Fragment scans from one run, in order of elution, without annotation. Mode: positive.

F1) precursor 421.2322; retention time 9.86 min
MZ  abundance
146.9856  0.064
151.1438  0.036
193.0181  0.068
222.1087  0.040
253.0391  0.037
280.1684  0.045
321.1457  0.188
321.2066  0.034
369.2858  0.049
414.3455  0.081
419.0031  0.049
419.2215  0.060
419.2642  0.049
421.2361  1.000

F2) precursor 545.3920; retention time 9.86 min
MZ  abundance
85.1046  0.077
233.0720  0.166
251.0789  0.124
283.2605  0.122
307.2075  0.124
307.7037  0.083
329.2074  0.118
365.1492  0.104
373.2493  0.075
494.2204  0.072
512.0573  0.072
542.3812  0.085
543.3882  0.143
545.3891  1.000

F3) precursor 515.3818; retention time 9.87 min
MZ  abundance
113.0835  0.373
118.9205  0.422
147.0320  0.343
207.0518  0.422
234.0780  0.333
251.0801  0.451
256.2609  0.343
329.2115  1.000
330.2259  0.324
453.1995  0.520
472.2955  0.363
509.3346  0.520
512.5042  0.637
513.4157  0.412

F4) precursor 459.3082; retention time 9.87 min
MZ  abundance
115.0728  0.107
133.0842  0.100
205.1989  0.087
250.0986  0.093
255.2372  0.300
279.2586  0.100
283.2707  0.120
339.2534  0.117
349.1320  0.097
403.2265  0.093
417.0300  0.087
453.2009  0.123
457.2720  0.260
457.3422  1.000

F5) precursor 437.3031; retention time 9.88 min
MZ  abundance
98.9842  1.000
116.9944  0.039
267.1752  0.040
435.2189  0.026
437.3028  0.119

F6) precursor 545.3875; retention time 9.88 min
MZ  abundance
165.0670  0.067
174.0772  0.052
184.9720  0.054
207.0602  0.054
248.9066  0.054
280.1805  0.055
284.2668  0.052
303.1122  0.082
315.2038  0.060
329.0648  0.079
524.4138  0.058
542.3748  0.079
543.3867  0.159
545.3872  1.000

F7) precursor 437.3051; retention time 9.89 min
MZ  abundance
98.9843  1.000
116.9946  0.078
227.2014  0.030
267.1713  0.026
437.3009  0.143

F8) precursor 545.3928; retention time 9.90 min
MZ  abundance
145.0235  0.087
169.1908  0.077
311.8131  0.073
315.6980  0.077
337.2108  0.073
346.2148  0.080
413.3065  0.094
416.4417  0.121
454.3107  0.085
487.3221  0.073
494.0106  0.080
543.2665  0.126
543.3920  0.116
545.3868  1.000

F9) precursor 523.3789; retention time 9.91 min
MZ  abundance
187.1240  0.305
205.0910  0.263
233.0702  0.449
256.2642  0.280
264.1756  0.322
264.2715  0.966
291.1057  0.313
296.3039  0.390
498.1518  0.263
506.5318  0.466
520.5355  0.525
521.2971  0.500
521.3253  0.398
523.3728  1.000

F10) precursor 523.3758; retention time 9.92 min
MZ  abundance
87.0519  0.579
175.1449  0.579
277.1019  0.579
282.2758  1.000
311.1379  0.579
399.2491  0.684
404.2854  0.561
479.3722  0.719
480.3192  0.544
506.5222  0.579
520.3507  0.772
520.5094  0.596
521.3390  0.772
521.5164  0.737

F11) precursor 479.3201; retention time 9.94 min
MZ  abundance
95.0909  0.059
98.9818  0.096
100.9888  0.052
177.1647  0.052
311.2910  0.040
312.0488  0.048
312.1406  0.050
329.1906  0.057
372.1106  0.057
383.0520  0.088
432.3595  0.044
477.1993  0.080
477.2922  0.061
479.3217  1.000

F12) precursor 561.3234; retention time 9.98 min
MZ  abundance
163.1550  0.051
226.1113  0.047
264.2701  0.234
282.2923  0.063
491.3195  0.047
515.3239  0.199
516.3315  0.054
538.5308  0.049
539.3633  0.051
546.5190  0.160
559.2608  0.047
559.3778  1.000
559.5166  0.286
561.3282  0.937

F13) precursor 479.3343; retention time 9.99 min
MZ  abundance
98.9860  0.710
235.1055  0.355
239.1485  0.790
256.2943  0.468
284.2596  0.371
296.2260  0.387
311.1281  0.741
361.2502  1.000
393.2131  0.435
435.3555  0.435
465.3711  0.355
476.3260  0.371
476.3575  0.339
477.4153  0.468

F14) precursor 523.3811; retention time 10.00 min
MZ  abundance
143.0889  0.086
145.0208  0.081
203.1860  0.095
233.0685  0.128
251.0795  0.091
265.2685  0.109
283.2279  0.091
283.2587  0.162
309.2768  0.077
311.2996  0.079
330.8488  0.074
395.7500  0.084
480.3218  0.086
523.3763  1.000

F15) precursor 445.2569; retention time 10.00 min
MZ  abundance
97.0608  0.113
101.0967  0.092
110.9283  0.092
183.0634  0.106
284.2686  0.092
299.1634  0.141
309.2882  0.088
318.3252  0.152
341.1835  0.095
399.2276  0.127
442.3141  0.106
442.7950  0.117
443.2989  0.795
443.3323  1.000

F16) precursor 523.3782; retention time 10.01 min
MZ  abundance
152.0619  0.061
233.0727  0.062
284.2977  0.047
293.1835  0.068
311.2954  0.053
312.2966  0.051
351.2409  0.042
404.2459  0.041
457.3349  0.040
479.3194  0.040
497.2243  0.042
520.3362  0.065
521.5441  0.040
523.3784  1.000

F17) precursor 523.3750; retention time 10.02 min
MZ  abundance
95.0884  0.067
174.0694  0.122
189.0413  0.110
269.9748  0.078
311.3009  0.053
313.2191  0.053
409.1886  0.064
437.2379  0.057
463.9544  0.054
479.3227  0.085
498.2308  0.078
506.5296  0.068
520.3222  0.090
523.3755  1.000

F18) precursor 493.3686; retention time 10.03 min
MZ  abundance
98.9835  0.431
163.0259  0.157
174.0723  0.134
196.0831  0.110
227.0816  0.130
228.1848  0.120
246.7371  0.110
277.0947  0.151
393.1604  0.137
409.1744  0.167
485.5660  0.144
489.3275  0.114
491.2911  0.124
493.3633  1.000

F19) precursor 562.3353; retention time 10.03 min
MZ  abundance
250.1518  0.089
264.2680  0.401
282.2816  0.387
310.3115  0.123
473.3155  0.099
479.3201  0.128
491.3117  0.155
515.3189  0.225
528.5186  0.099
546.5173  0.109
559.3790  1.000
559.5203  0.205
560.3914  0.493
560.5363  0.126

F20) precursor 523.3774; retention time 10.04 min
MZ  abundance
174.0741  0.161
189.0413  0.117
283.2627  0.205
311.2898  0.138
315.1999  0.174
435.3222  0.084
457.3473  0.151
479.3280  0.096
497.2260  0.123
509.4148  0.086
520.3157  0.105
521.2884  0.111
521.3326  0.121
523.3744  1.000

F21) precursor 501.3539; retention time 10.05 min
MZ  abundance
87.0454  0.371
120.8735  0.427
169.9286  0.427
257.7175  0.483
282.1831  0.517
299.1541  0.382
383.7404  0.371
457.2696  0.382
457.3478  1.000
458.2809  0.550
458.3489  0.438
498.2558  0.562
499.2592  0.472
499.4207  0.393

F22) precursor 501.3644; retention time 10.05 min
MZ  abundance
101.0742  0.132
137.1314  0.138
167.0845  0.105
187.0806  0.112
311.2580  0.109
315.1990  0.148
374.3105  0.109
430.9767  0.109
431.2667  0.148
457.2721  0.283
457.3400  0.352
498.3200  0.171
499.3459  0.171
501.3672  1.000

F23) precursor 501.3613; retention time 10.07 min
MZ  abundance
101.0708  0.203
121.1015  0.203
145.0700  0.350
195.1209  0.252
203.1103  0.317
272.1755  0.260
299.1462  0.244
399.2365  0.260
457.2790  0.431
457.3370  0.276
469.1746  0.244
498.2103  0.203
499.3298  0.252
501.3665  1.000

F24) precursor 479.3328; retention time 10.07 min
MZ  abundance
87.0456  0.303
98.9843  1.000
124.9358  0.706
171.1360  0.362
175.0965  0.219
183.9008  0.235
212.0047  0.252
227.1937  0.219
291.2014  0.294
311.1356  0.328
315.2038  0.227
319.1869  0.219
465.3744  0.210
476.2040  0.227

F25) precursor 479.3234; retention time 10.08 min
MZ  abundance
85.1020  0.049
89.0618  0.039
98.9838  0.226
116.9991  0.045
267.1731  0.047
288.1265  0.043
311.1348  0.042
353.2656  0.045
422.1935  0.042
423.2346  0.042
459.2857  0.059
467.4740  0.045
476.3191  0.082
479.3240  1.000

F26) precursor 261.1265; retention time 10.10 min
MZ  abundance
90.9694  0.889
96.0330  1.000
192.1440  0.703
219.0902  0.592
220.1637  0.815
236.8709  0.851

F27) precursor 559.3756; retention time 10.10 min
MZ  abundance
87.0453  0.058
124.0790  0.049
175.1349  0.046
269.0689  0.053
279.2251  0.058
319.2132  0.049
345.2657  0.051
414.0085  0.046
457.8158  0.083
492.3113  0.049
515.3218  0.182
556.3849  0.056
556.4287  0.070
559.3818  1.000

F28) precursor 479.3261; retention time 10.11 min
MZ  abundance
98.9840  0.171
124.9387  0.176
267.1678  0.060
311.1375  0.081
317.2681  0.062
329.0856  0.053
357.2347  0.051
388.3488  0.058
410.9995  0.102
426.7642  0.058
434.9724  0.056
461.2839  0.062
477.2946  0.153
479.3227  1.000

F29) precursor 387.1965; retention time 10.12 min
MZ  abundance
162.0490  0.040
262.9854  0.049
283.1539  0.040
325.1397  0.048
338.2127  0.058
341.1978  0.048
342.1555  0.030
343.0014  0.037
362.1604  0.030
384.3956  0.049
385.2130  0.039
385.2541  0.218
385.2980  0.220
387.1973  1.000

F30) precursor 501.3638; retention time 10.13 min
MZ  abundance
101.0688  0.113
109.1211  0.093
174.1002  0.121
203.1285  0.108
284.1283  0.093
332.9134  0.080
362.2505  0.080
454.1935  0.085
457.2645  0.113
457.3415  0.152
459.3451  0.111
498.3269  0.095
499.3620  0.203
501.3615  1.000

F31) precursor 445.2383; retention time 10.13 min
MZ  abundance
109.0606  0.045
124.0841  0.045
187.0401  0.060
191.0680  0.038
215.0654  0.050
243.9188  0.025
299.1553  0.028
350.9504  0.053
399.2216  0.094
399.2490  0.079
443.2983  0.202
443.3377  0.164
445.2429  1.000

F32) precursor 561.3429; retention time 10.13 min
MZ  abundance
133.0863  0.061
229.1982  0.067
278.2833  0.059
282.2757  0.161
310.3209  0.098
353.2422  0.056
360.3181  0.056
514.8879  0.082
515.3253  0.061
516.3322  0.091
524.4188  0.134
535.9882  0.078
559.3812  1.000
559.5222  0.148

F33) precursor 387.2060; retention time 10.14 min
MZ  abundance
147.0800  0.139
239.1481  0.182
246.1285  0.224
256.2877  0.327
283.1526  0.139
309.2770  0.151
325.3273  0.170
337.2109  0.158
339.3409  0.182
341.2008  0.388
343.1594  0.158
348.0923  0.176
385.2175  0.151
385.2601  1.000

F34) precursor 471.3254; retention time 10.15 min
MZ  abundance
98.9755  0.071
147.1106  0.057
220.1277  0.057
250.9298  0.052
273.1634  0.046
327.2707  0.080
411.4767  0.080
413.1327  0.057
427.2763  0.043
468.5468  0.050
469.3226  0.073
469.4699  0.043
471.3270  1.000

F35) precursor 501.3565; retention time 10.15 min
MZ  abundance
90.9725  0.635
199.0337  0.476
234.0684  0.556
245.0652  0.476
329.6567  0.540
337.2155  0.492
359.2262  0.571
453.2122  0.921
457.2957  0.698
457.3428  0.889
458.3488  1.000
471.8667  0.476
485.0497  0.508
499.3614  0.905

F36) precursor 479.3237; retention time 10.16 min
MZ  abundance
98.9868  0.255
108.0447  0.046
133.0889  0.063
139.0740  0.042
242.2856  0.033
311.1314  0.039
358.1212  0.040
365.1287  0.033
376.2339  0.042
410.2187  0.033
435.3647  0.095
436.9826  0.033
477.1910  0.069
479.3256  1.000

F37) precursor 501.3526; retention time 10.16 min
MZ  abundance
87.0429  1.000
101.0698  0.604
131.0707  0.623
156.9685  0.566
218.1048  0.642
293.1992  0.774
307.7058  0.585
311.2927  0.887
329.2178  0.774
365.1649  0.547
368.2388  0.604
457.2786  0.698
458.3427  0.547
499.3540  0.585

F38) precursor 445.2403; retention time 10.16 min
MZ  abundance
134.0201  0.029
139.0739  0.028
163.0026  0.037
221.0593  0.055
341.1922  0.083
341.2255  0.025
358.1174  0.035
361.2532  0.031
399.2324  0.086
400.2412  0.101
409.2119  0.035
443.3011  0.198
443.3367  0.256
445.2434  1.000

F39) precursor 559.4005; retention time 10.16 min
MZ  abundance
113.0690  0.437
115.0730  0.453
124.0873  0.562
203.1207  0.468
309.1844  0.547
491.3264  0.406
514.9965  0.468
515.3192  1.000
516.3445  0.500
544.6075  0.484
556.5562  0.656
557.0089  0.453
557.3510  0.516
557.4594  0.484

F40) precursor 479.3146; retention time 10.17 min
MZ  abundance
89.0596  0.517
98.9841  1.000
117.0709  0.552
166.0312  0.517
267.1654  0.379
283.2480  0.362
331.2827  0.603
352.0554  0.552
363.2724  0.414
373.1943  0.397
436.3740  0.379
459.2672  0.379
476.3191  0.431
477.3007  0.776

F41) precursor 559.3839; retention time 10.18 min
MZ  abundance
126.0745  0.102
145.0948  0.053
157.0823  0.064
181.0427  0.068
281.3020  0.070
358.1956  0.098
452.4778  0.076
474.2346  0.059
480.3063  0.076
489.4065  0.064
515.3079  0.062
518.9934  0.064
557.3748  0.091
559.3856  1.000

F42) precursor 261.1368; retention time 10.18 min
MZ  abundance
87.0453  0.771
174.0817  0.543
180.0837  1.000

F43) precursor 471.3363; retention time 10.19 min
MZ  abundance
90.9760  0.034
291.1960  0.039
313.2695  0.024
354.9962  0.032
395.0746  0.050
430.1705  0.060
451.3552  0.024
453.2001  0.033
469.3163  0.079
471.3317  1.000

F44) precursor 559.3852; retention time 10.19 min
MZ  abundance
91.0523  0.059
98.9850  0.059
124.0878  0.105
168.0744  0.057
203.1299  0.048
233.1786  0.050
265.1591  0.084
277.2221  0.048
324.0522  0.070
421.1024  0.050
443.3393  0.046
471.9293  0.048
556.3835  0.119
559.3834  1.000

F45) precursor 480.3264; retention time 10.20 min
MZ  abundance
87.0432  0.151
89.0604  0.271
98.9741  0.205
124.9400  0.217
214.0966  0.163
265.1493  0.151
287.1171  0.175
311.1416  0.217
321.1408  0.205
345.2432  0.181
396.0961  0.151
425.8217  0.181
478.2463  0.343
480.3273  1.000

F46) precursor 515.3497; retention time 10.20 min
MZ  abundance
136.9369  0.065
254.1497  0.063
256.2668  0.061
289.0768  0.053
341.1414  0.053
446.2415  0.049
449.2472  0.061
473.2729  0.067
473.8822  0.069
512.3024  0.049
512.3362  0.076
513.3367  0.094
513.3724  0.059
515.3518  1.000

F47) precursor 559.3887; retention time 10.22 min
MZ  abundance
174.1372  0.508
227.1928  0.403
229.2212  0.433
292.0877  0.343
504.7934  0.508
515.3191  1.000
516.3177  1.000
520.9873  0.493
521.1143  0.418
555.8198  0.403
556.4231  0.463
557.3130  0.537
557.3635  0.448
557.5247  0.627

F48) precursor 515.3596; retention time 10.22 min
MZ  abundance
227.1976  0.035
229.2114  0.055
251.0861  0.051
275.2844  0.065
470.3174  0.038
475.3971  0.037
477.0669  0.042
512.4229  0.035
512.4849  0.041
512.5268  0.040
513.3267  0.057
513.3926  0.050
513.4963  0.045
515.3548  1.000

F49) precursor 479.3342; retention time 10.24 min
MZ  abundance
80.9470  0.362
98.9842  1.000
124.9391  0.362
180.9934  0.569
251.0587  0.345
281.1309  0.466
311.1024  0.483
311.1411  0.345
311.2957  0.793
334.2455  0.500
352.1841  0.655
362.1632  0.345
403.8197  0.379
460.2847  0.621

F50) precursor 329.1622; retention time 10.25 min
MZ  abundance
74.9585  0.077
90.9744  0.056
162.0219  0.071
190.9029  0.068
217.8849  0.065
274.1762  0.062
307.2550  0.093
325.7325  0.089
326.3134  0.059
327.1563  0.062
327.2201  0.065
329.1595  1.000

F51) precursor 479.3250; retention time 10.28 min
MZ  abundance
98.9866  0.077
117.9970  0.044
124.9313  0.046
156.0702  0.041
233.0655  0.054
273.1040  0.043
297.1770  0.071
311.1395  0.066
318.3143  0.044
329.7218  0.043
418.2411  0.049
435.3505  0.052
462.3849  0.044
479.3237  1.000

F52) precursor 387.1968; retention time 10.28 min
MZ  abundance
90.9772  0.050
163.0358  0.057
168.1411  0.095
299.1445  0.050
327.2117  0.045
340.0939  0.062
341.0301  0.098
341.1845  0.074
343.1862  0.055
384.2793  0.091
384.6682  0.062
385.2592  0.258
385.2899  0.174
387.1984  1.000

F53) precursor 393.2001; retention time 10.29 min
MZ  abundance
97.0975  0.604
184.9807  0.604
190.8865  0.448
198.1079  0.500
226.9594  0.776
261.0359  0.380
319.1420  0.466
322.8105  0.742
332.1909  0.345
355.2335  0.466
361.7797  0.414
391.1833  1.000
391.2341  0.431

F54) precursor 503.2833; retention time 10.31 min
MZ  abundance
300.1517  0.053
311.2741  0.034
312.2966  0.039
316.2066  0.048
365.1874  0.044
412.2921  0.065
458.2781  0.058
461.0959  0.037
498.2932  0.039
499.4300  0.048
500.5800  0.039
501.3283  0.090
501.3961  0.102
503.2806  1.000

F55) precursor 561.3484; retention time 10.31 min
MZ  abundance
129.0930  0.047
209.1101  0.056
267.1766  0.072
296.2778  0.052
386.2468  0.045
425.3826  0.068
447.4594  0.048
503.2769  0.070
515.3171  0.097
516.3104  0.048
518.9898  0.066
531.5331  0.068
559.3810  1.000
559.5134  0.258

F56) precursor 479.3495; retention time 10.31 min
MZ  abundance
98.9851  0.829
124.9383  1.000
142.9480  0.561
217.2016  0.756
227.2130  0.804
228.2124  0.756
254.2496  1.000
283.0684  0.878
286.1968  0.854
338.2207  0.683
366.1581  0.732
436.9736  0.658
476.3062  0.707
477.3136  0.634

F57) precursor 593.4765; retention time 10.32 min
MZ  abundance
120.0797  0.048
133.0839  0.048
315.9380  0.048
475.0433  0.046
486.3164  0.043
574.5849  0.048
590.3841  0.121
590.5965  0.048
591.0601  0.040
591.3241  0.047
591.3792  0.090
591.4070  0.125
591.9423  0.059
593.4764  1.000

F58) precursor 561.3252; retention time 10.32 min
MZ  abundance
95.0876  0.046
121.9665  0.040
176.1056  0.046
181.1622  0.041
386.9795  0.041
443.5141  0.064
458.2849  0.049
515.3461  0.047
549.4484  0.051
558.5718  0.043
559.3832  0.693
559.4678  0.040
559.5237  0.139
561.3240  1.000

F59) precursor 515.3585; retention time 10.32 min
MZ  abundance
133.0965  0.448
244.2097  0.388
336.0834  0.269
356.2171  0.254
399.2553  0.477
430.0417  0.239
451.1530  0.358
457.3329  0.313
459.8135  0.284
471.8156  0.716
479.3093  0.284
513.2750  0.403
513.3445  1.000
513.4966  0.313

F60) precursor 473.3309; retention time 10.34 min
MZ  abundance
89.0595  0.070
98.9838  0.068
156.9491  0.060
177.9878  0.077
205.0434  0.049
255.2313  0.055
347.0803  0.098
347.1600  0.049
354.2207  0.053
355.2039  0.068
363.1592  0.049
425.3308  0.053
470.7889  0.053
471.3328  1.000

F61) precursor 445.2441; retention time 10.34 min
MZ  abundance
80.9465  0.056
162.9981  0.033
189.1641  0.042
213.0001  0.042
301.0601  0.060
340.3917  0.070
353.2432  0.061
359.2488  0.039
399.2340  0.110
400.2230  0.035
440.1444  0.039
443.2216  0.044
443.2998  0.415
445.2386  1.000

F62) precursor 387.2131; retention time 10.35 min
MZ  abundance
84.0821  0.336
90.9771  0.247
177.1106  0.178
220.9317  0.247
241.2402  0.178
305.1657  0.238
339.3559  0.376
371.2222  0.406
384.3534  0.267
384.8269  0.347
385.2659  1.000

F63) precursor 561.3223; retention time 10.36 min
MZ  abundance
87.0421  0.034
124.0767  0.030
130.0759  0.039
282.2817  0.033
457.2812  0.064
515.3375  0.066
516.3207  0.080
558.3070  0.032
558.3451  0.033
558.4426  0.037
559.3828  0.509
559.4768  0.034
559.5225  0.102
561.3254  1.000

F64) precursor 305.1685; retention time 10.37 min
MZ  abundance
125.0202  0.292
256.1783  0.281
287.0758  0.219
303.1476  1.000

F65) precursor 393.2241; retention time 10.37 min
MZ  abundance
90.9760  0.491
132.0964  0.527
158.9640  0.418
171.0044  0.654
186.9984  0.509
190.8990  0.382
254.9789  0.545
326.1650  0.454
326.9372  0.654
331.1699  0.345
378.2115  0.509
391.1720  1.000
391.2449  0.764

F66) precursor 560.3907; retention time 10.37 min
MZ  abundance
124.0843  0.147
136.9289  0.137
140.0461  0.142
225.1136  0.186
437.2387  0.132
470.3379  0.147
495.3066  0.167
515.3142  0.343
517.3322  0.230
544.3452  0.113
557.3622  0.147
557.3994  0.113
557.5220  0.118
560.3853  1.000

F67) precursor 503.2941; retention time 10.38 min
MZ  abundance
101.0711  0.061
128.9778  0.053
199.1001  0.053
201.1569  0.066
238.2521  0.074
443.3091  0.051
457.2758  0.106
458.2860  0.051
501.0071  0.049
501.2199  0.051
501.2622  0.049
501.2938  0.091
501.3514  0.305
503.2874  1.000

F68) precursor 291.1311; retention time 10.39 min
MZ  abundance
138.9661  0.065
183.0368  0.070
231.1360  0.080
233.1559  0.072
261.0840  0.045
262.0907  0.042
277.0730  0.062
289.1243  0.105
289.1601  0.075
291.1288  1.000

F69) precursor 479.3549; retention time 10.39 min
MZ  abundance
89.0617  0.482
98.9835  0.871
107.0592  0.630
124.9368  0.871
169.0979  0.611
251.0804  0.537
255.1114  0.463
307.2014  1.000
311.1365  0.871
365.1609  0.500
409.1748  0.648
435.3510  0.519
476.5045  0.463
477.2891  0.741

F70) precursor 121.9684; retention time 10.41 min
MZ  abundance
121.9659  1.000
122.0779  0.124
122.0977  0.048

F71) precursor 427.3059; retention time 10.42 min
MZ  abundance
74.9380  0.142
117.0949  0.060
134.9312  0.087
139.0375  0.081
162.9076  0.081
177.1084  0.075
311.2971  0.060
346.2238  0.060
427.3037  1.000

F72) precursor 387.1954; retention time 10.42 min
MZ  abundance
80.9481  0.046
241.1087  0.066
251.1289  0.043
262.9722  0.039
304.9712  0.051
319.0074  0.054
329.1810  0.046
341.1971  0.094
345.6648  0.066
359.1969  0.044
371.2260  0.097
385.2562  0.250
385.2931  0.255
387.1973  1.000

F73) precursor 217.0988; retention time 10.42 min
MZ  abundance
80.9488  1.000
86.0603  0.380
90.9794  0.480
153.9807  0.660

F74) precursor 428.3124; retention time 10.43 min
MZ  abundance
98.9825  0.310
159.9936  0.230
222.9716  0.207
263.2075  0.253
333.6583  0.230
344.2201  0.310
370.0781  0.207
387.9907  0.379
412.9963  0.207
417.1118  0.414
426.2880  0.207
428.3104  1.000

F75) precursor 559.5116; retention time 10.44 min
MZ  abundance
87.0441  0.070
301.2771  0.042
369.4303  0.042
393.0423  0.043
469.3107  0.046
492.7066  0.055
495.2969  0.046
497.4420  0.050
515.3217  0.107
516.3227  0.050
520.0849  0.060
556.5173  0.063
557.3626  0.087
559.5161  1.000

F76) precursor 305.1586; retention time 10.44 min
MZ  abundance
80.9455  0.045
163.8990  0.036
303.1385  0.111
303.1843  0.031
305.1562  1.000

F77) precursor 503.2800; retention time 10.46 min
MZ  abundance
133.0878  0.075
333.0701  0.038
351.0106  0.037
365.1226  0.040
399.2365  0.062
437.8160  0.051
456.6505  0.042
457.2842  0.197
458.2856  0.077
482.4498  0.043
501.2701  0.046
501.2968  0.045
501.3413  0.122
503.2818  1.000

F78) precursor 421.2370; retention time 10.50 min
MZ  abundance
125.1335  0.065
203.0421  0.058
205.1087  0.061
221.0522  0.103
277.0383  0.040
321.1444  0.159
362.1154  0.061
377.8068  0.054
379.3038  0.031
407.3379  0.030
418.9803  0.047
419.2332  0.066
419.2775  0.035
421.2331  1.000

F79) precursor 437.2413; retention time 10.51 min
MZ  abundance
87.0441  0.039
88.0769  0.050
98.9843  1.000
100.9948  0.066
115.9642  0.038
116.9920  0.103
118.9976  0.035
151.1473  0.054
177.1579  0.035
267.1697  0.060
298.2334  0.035
421.3162  0.066
425.6901  0.047
435.2058  0.087

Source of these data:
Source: Homo sapiens
Acquired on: maXis impact HD
Method: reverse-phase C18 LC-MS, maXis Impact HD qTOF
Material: stool (fecal swab)
Extract: 90% ethanol-water
Study: American Gut Phase 1 - Metabolomics
